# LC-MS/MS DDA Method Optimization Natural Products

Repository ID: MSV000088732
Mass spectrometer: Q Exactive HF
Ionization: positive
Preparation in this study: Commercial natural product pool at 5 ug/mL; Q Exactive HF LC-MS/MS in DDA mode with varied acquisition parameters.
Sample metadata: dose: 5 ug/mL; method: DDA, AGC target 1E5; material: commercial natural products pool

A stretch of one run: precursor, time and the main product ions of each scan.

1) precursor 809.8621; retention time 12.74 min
```text
265.962  10000
129.988  9517
226.952  7368
90.977  5762
158.964  4512
197.976  2341
303.317  1144
362.928  687
401.935  489
99.879  409
```

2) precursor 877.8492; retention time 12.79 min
```text
265.962  10000
226.952  9741
129.988  7310
158.964  6641
90.977  5894
197.975  2429
362.925  1219
401.934  1190
62.982  846
469.924  744
294.940  718
307.384  649
165.074  610
328.690  578
225.854  576
337.088  531
```

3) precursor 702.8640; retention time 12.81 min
```text
226.952  10000
90.977  7041
158.964  6460
362.926  479
303.345  317
303.304  271
89.060  241
458.940  204
```

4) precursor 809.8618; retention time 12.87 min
```text
265.963  10000
129.988  9600
226.952  8760
90.977  7676
158.964  5435
197.975  2209
62.982  1115
279.803  537
461.344  518
651.893  491
609.838  484
458.536  448
443.292  405
```

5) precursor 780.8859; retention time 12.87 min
```text
129.988  10000
265.962  6475
90.977  3228
304.973  2595
226.952  2500
158.963  1655
197.975  1429
62.982  1088
74.097  976
675.296  787
330.979  701
151.970  661
656.681  641
288.991  640
222.802  620
518.163  593
517.280  587
64.978  516
```

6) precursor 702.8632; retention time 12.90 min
```text
226.952  10000
90.977  6177
158.964  5747
362.927  404
89.060  261
294.940  238
303.332  219
```

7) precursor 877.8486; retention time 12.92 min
```text
226.952  10000
265.962  8965
129.988  6685
158.964  5444
90.977  4683
197.975  2010
401.936  1202
362.928  823
783.601  670
596.478  583
62.982  565
327.023  562
786.677  479
188.842  469
512.848  457
```

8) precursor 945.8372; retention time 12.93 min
```text
226.952  10000
265.963  9980
129.988  7339
90.977  5518
158.964  5518
197.976  2368
362.927  1509
401.939  1377
222.012  654
469.925  632
430.912  630
294.937  605
370.997  602
396.065  593
```

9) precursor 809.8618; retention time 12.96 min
```text
265.963  10000
129.988  8521
226.951  8032
90.977  6025
158.964  5210
197.975  2089
62.982  899
401.938  743
303.319  715
198.958  609
601.062  521
601.644  518
192.846  503
303.220  461
378.029  431
```

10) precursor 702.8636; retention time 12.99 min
```text
226.952  10000
90.977  6997
158.964  6221
362.927  511
294.937  247
89.060  218
```

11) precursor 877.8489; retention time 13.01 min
```text
265.963  10000
226.952  9648
129.988  8125
90.977  6196
158.964  5825
197.975  2510
303.324  1619
401.934  1407
362.926  1353
265.932  647
785.896  621
341.090  620
114.912  600
62.983  585
```

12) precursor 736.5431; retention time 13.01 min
```text
74.097  10000
217.823  3018
57.070  1410
495.265  1078
439.203  753
303.317  667
336.696  549
425.389  524
53.005  522
647.717  521
299.880  507
271.741  506
214.933  505
303.362  495
```

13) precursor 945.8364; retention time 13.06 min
```text
265.963  10000
226.952  9009
129.988  7437
158.964  6167
90.977  5859
197.975  2097
401.936  1780
303.341  1664
362.927  1490
430.914  900
330.959  601
626.812  569
406.259  567
555.134  556
134.072  552
83.009  525
164.909  501
```

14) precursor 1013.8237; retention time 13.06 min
```text
226.951  10000
265.962  9380
129.988  5327
158.964  4570
90.977  4312
401.938  2272
362.925  2173
197.974  1920
430.911  1349
469.923  1232
329.036  595
906.344  564
268.979  554
```

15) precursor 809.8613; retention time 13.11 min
```text
265.962  10000
226.951  8203
129.988  8086
90.977  6753
158.964  4436
197.975  1780
62.982  975
333.944  530
224.950  475
401.934  466
```

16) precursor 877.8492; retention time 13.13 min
```text
265.963  10000
226.951  9102
129.988  6748
90.977  5586
158.964  4658
197.975  2137
401.937  1451
362.924  1239
62.982  728
469.921  591
333.948  548
82.947  472
381.925  455
```

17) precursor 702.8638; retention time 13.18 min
```text
226.952  10000
90.977  6523
158.964  5659
362.926  515
294.938  258
```

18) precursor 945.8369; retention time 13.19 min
```text
226.952  10000
265.962  8945
129.988  7432
90.977  5015
158.964  4951
197.975  2068
401.937  1925
362.925  1741
294.939  676
469.927  674
135.071  524
71.101  523
295.753  493
131.157  466
```

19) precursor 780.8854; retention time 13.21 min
```text
129.988  10000
265.963  6924
90.977  2920
226.951  2489
304.973  2223
158.964  2024
197.975  1710
303.339  1272
62.982  1174
236.986  1096
74.097  956
96.012  620
81.966  602
374.339  578
75.924  543
74.008  540
```

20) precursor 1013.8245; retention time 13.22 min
```text
226.952  10000
265.963  9619
129.988  5928
158.964  5024
90.977  4663
401.937  2372
362.927  1661
197.975  1548
303.331  1289
469.923  711
430.911  616
685.796  555
406.349  554
515.807  542
284.030  531
553.117  515
272.328  494
```

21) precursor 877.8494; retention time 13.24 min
```text
265.962  10000
226.952  9370
129.988  7427
158.964  5063
90.977  4873
197.975  1786
401.936  1589
362.929  965
62.983  720
488.804  506
219.132  453
```

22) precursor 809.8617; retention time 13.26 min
```text
265.962  10000
129.988  9531
226.951  7949
90.977  6318
158.964  5884
197.975  2058
303.343  970
62.982  923
198.957  608
362.927  555
352.691  518
85.999  460
340.304  457
639.563  427
338.108  399
226.991  396
74.097  384
178.073  368
180.035  336
```

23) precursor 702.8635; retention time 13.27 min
```text
226.952  10000
90.977  7461
158.964  5962
362.927  659
294.939  330
89.060  211
```

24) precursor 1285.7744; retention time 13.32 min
```text
226.951  10000
265.962  6943
158.964  4014
129.987  2856
362.924  2013
401.936  1881
90.977  1842
303.330  1766
469.925  1619
430.914  1588
559.882  801
585.970  734
212.788  717
498.902  638
```

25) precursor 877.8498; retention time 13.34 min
```text
265.962  10000
226.952  9541
129.988  7603
90.977  5972
158.964  5234
197.975  2144
401.937  1414
362.926  1375
303.311  1226
716.976  648
270.969  493
694.645  491
89.958  471
```

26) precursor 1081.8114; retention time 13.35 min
```text
226.952  10000
265.962  8140
129.987  4561
158.964  4199
90.977  4087
362.927  2469
401.937  1970
430.915  1456
197.975  1254
469.923  1038
700.307  602
75.914  601
283.183  549
167.148  501
```

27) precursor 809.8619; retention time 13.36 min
```text
265.963  10000
129.988  8691
226.952  7617
90.977  6758
158.964  5103
197.975  2123
303.334  1337
62.983  1056
307.778  419
803.575  402
198.957  396
733.422  394
152.988  389
362.929  388
162.832  376
```

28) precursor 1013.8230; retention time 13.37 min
```text
226.952  10000
265.963  8682
129.988  6431
158.964  5430
90.977  4910
401.934  2439
197.975  2164
362.927  1837
430.913  1050
469.923  819
801.209  554
459.864  547
87.088  543
337.715  524
95.967  506
143.074  501
```

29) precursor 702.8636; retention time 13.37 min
```text
226.951  10000
90.977  7417
158.964  5625
362.927  550
89.060  331
294.940  320
```

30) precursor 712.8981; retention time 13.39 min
```text
129.988  10000
265.962  4277
90.977  2252
217.831  1674
197.975  1631
158.964  1355
304.971  1250
62.983  940
226.952  862
236.985  861
303.329  809
74.097  603
637.342  574
553.779  476
190.044  453
545.545  440
433.180  433
275.937  406
```

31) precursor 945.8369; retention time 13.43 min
```text
226.952  10000
265.962  8447
129.988  7124
90.977  5376
158.964  5356
401.936  1929
197.974  1891
362.924  1360
469.920  718
303.340  656
285.327  514
376.848  490
303.306  489
377.447  450
402.966  448
```

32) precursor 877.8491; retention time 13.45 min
```text
265.962  10000
226.952  9414
129.988  7798
90.977  5718
158.964  5186
197.975  1815
401.936  1532
362.926  1460
62.982  881
224.962  640
74.097  625
430.912  616
568.570  588
85.998  573
469.929  567
261.001  528
326.261  472
```

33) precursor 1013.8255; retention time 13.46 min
```text
226.951  10000
265.962  6812
129.988  5669
90.977  4822
158.964  4766
197.975  1826
362.925  1757
401.935  1675
430.913  1265
469.924  920
543.600  595
333.947  550
274.956  513
95.946  484
312.788  455
162.177  424
```

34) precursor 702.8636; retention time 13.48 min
```text
226.952  10000
90.977  7002
158.964  5962
362.926  414
303.317  300
294.941  274
89.060  263
133.086  211
```

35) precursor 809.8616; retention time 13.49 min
```text
265.962  10000
129.988  9639
226.951  7451
90.977  7119
158.964  6050
197.975  2756
401.937  1028
362.924  742
62.982  710
198.957  592
74.097  526
76.873  465
438.176  462
265.912  439
204.238  399
237.801  380
```

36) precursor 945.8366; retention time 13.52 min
```text
265.962  10000
226.952  9946
129.988  6978
90.977  5615
158.964  5435
362.926  1505
197.975  1465
401.935  1014
165.192  632
491.950  548
72.023  533
278.332  493
238.151  486
75.919  478
211.109  463
114.882  451
```

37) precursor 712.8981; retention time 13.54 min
```text
129.988  10000
265.962  4094
90.977  2515
304.973  2405
197.975  1936
303.320  1785
62.982  1477
158.964  1394
226.950  1315
236.985  805
151.970  748
74.097  713
405.252  460
315.063  450
```

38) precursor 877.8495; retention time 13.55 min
```text
265.962  10000
226.952  9351
129.988  7310
158.964  6025
90.977  5513
197.975  1936
401.936  1584
362.926  979
294.942  554
556.678  498
314.685  484
```

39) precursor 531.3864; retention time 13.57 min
```text
531.388  10000
303.312  1255
90.977  1213
287.080  530
274.875  502
140.017  454
```

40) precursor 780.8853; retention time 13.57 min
```text
129.988  10000
265.962  6797
90.977  2964
304.974  2852
158.964  2175
197.975  2019
226.950  1804
62.982  1237
236.985  701
536.094  637
537.491  623
644.127  623
59.075  545
```

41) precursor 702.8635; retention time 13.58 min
```text
226.951  10000
90.977  6777
158.964  5991
362.925  492
218.235  357
89.060  238
303.332  203
218.211  201
```

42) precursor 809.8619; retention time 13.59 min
```text
265.962  10000
129.988  9282
226.951  8350
90.977  6768
158.964  5669
197.975  3062
303.318  1260
226.926  699
362.925  662
62.983  611
198.957  598
608.957  479
625.396  475
719.976  464
57.035  408
```

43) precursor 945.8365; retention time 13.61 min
```text
226.952  10000
265.962  8726
129.988  6040
90.977  5576
158.964  4578
216.979  4031
197.975  2693
362.924  2172
401.936  1858
303.341  998
782.672  676
672.962  630
581.431  590
75.025  564
105.013  562
333.308  553
```

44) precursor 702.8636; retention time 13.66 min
```text
226.951  10000
90.977  6880
158.964  6299
362.926  338
89.060  336
303.308  278
303.345  260
294.938  202
```

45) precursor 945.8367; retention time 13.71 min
```text
265.962  10000
226.952  9648
129.988  8359
90.977  5845
158.964  5425
216.983  2668
197.975  2424
216.957  1722
401.935  1643
303.335  1158
362.922  814
169.880  588
398.289  581
94.934  533
```

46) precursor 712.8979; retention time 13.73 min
```text
129.988  10000
265.963  4211
90.977  2272
197.975  1780
62.982  1547
158.964  1497
226.951  1348
304.973  1322
236.986  892
74.097  590
303.323  523
305.893  510
85.999  457
243.932  453
```

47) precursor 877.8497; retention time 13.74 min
```text
265.962  10000
226.951  9902
129.988  7026
90.977  5566
158.964  4988
219.098  1798
197.975  1714
362.925  1377
401.936  1359
62.982  1224
430.916  659
294.939  628
469.923  571
472.299  550
342.747  540
81.907  534
319.768  524
431.751  513
435.177  481
225.087  473
219.076  428
```

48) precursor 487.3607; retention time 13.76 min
```text
487.361  10000
303.337  1421
74.097  1300
129.988  682
```

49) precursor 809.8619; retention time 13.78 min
```text
129.988  10000
265.962  9517
226.952  9106
90.977  8159
158.964  6089
197.975  2091
62.982  1174
303.346  1045
222.121  488
401.130  474
60.921  470
362.929  458
104.007  439
```

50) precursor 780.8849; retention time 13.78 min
```text
129.988  10000
265.963  5767
90.977  2556
304.973  1910
158.964  1824
226.952  1788
197.975  1467
236.986  1103
62.983  803
328.988  649
247.824  622
211.096  562
85.999  562
472.112  531
128.115  464
```

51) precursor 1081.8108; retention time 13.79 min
```text
226.952  10000
265.962  7764
129.988  5957
158.964  4775
90.977  3789
362.925  1996
401.936  1892
303.331  1555
469.924  1553
430.915  1154
197.975  1142
579.699  732
129.028  602
692.610  589
```

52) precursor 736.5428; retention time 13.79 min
```text
74.097  10000
303.336  2140
57.071  1010
303.300  685
226.951  607
137.862  576
```

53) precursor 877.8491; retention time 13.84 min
```text
265.962  10000
226.952  9253
129.988  7744
90.977  5981
158.964  5112
216.971  3584
197.976  2332
401.934  1511
362.924  1201
303.335  1168
62.982  795
74.097  571
378.226  531
86.989  527
144.821  523
79.093  519
102.885  508
418.081  477
458.935  469
```

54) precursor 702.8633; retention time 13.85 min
```text
226.952  10000
90.977  6348
158.964  5464
362.925  489
303.328  480
```

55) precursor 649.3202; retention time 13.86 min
```text
649.321  10000
529.371  2235
223.852  190
239.086  180
142.939  178
98.028  121
166.826  109
485.343  104
316.793  100
```

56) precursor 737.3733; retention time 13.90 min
```text
737.373  10000
74.097  3550
617.425  2073
90.977  527
189.876  405
552.333  399
109.854  389
438.217  383
```

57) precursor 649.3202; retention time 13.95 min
```text
649.322  10000
90.977  6904
158.964  2583
529.371  2429
226.950  1257
303.313  897
308.891  843
240.903  436
459.835  272
60.894  269
```

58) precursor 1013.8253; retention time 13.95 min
```text
226.952  10000
90.977  6851
158.964  5581
265.962  3909
129.987  2058
303.321  1816
362.925  1813
430.913  1812
106.950  624
226.926  573
197.974  567
219.822  498
441.314  478
```

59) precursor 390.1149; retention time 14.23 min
```text
283.030  10000
285.046  5752
217.910  1189
301.041  892
266.999  799
269.015  677
73.047  428
285.011  366
267.035  353
303.328  311
276.870  221
91.058  219
```

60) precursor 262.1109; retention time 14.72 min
```text
239.095  10000
91.058  6138
73.047  5151
221.084  1240
179.093  493
```

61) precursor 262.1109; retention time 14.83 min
```text
239.095  10000
73.047  5098
91.058  4607
221.085  1132
219.772  942
116.053  300
85.903  296
```

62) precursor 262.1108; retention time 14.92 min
```text
239.095  10000
91.058  5732
73.047  5220
221.084  1104
221.223  298
217.870  282
239.116  200
```

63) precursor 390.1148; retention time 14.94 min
```text
283.030  10000
285.046  5601
301.042  1110
266.999  753
269.015  720
285.010  499
219.918  457
283.066  454
219.943  427
267.034  403
73.047  261
53.957  211
```
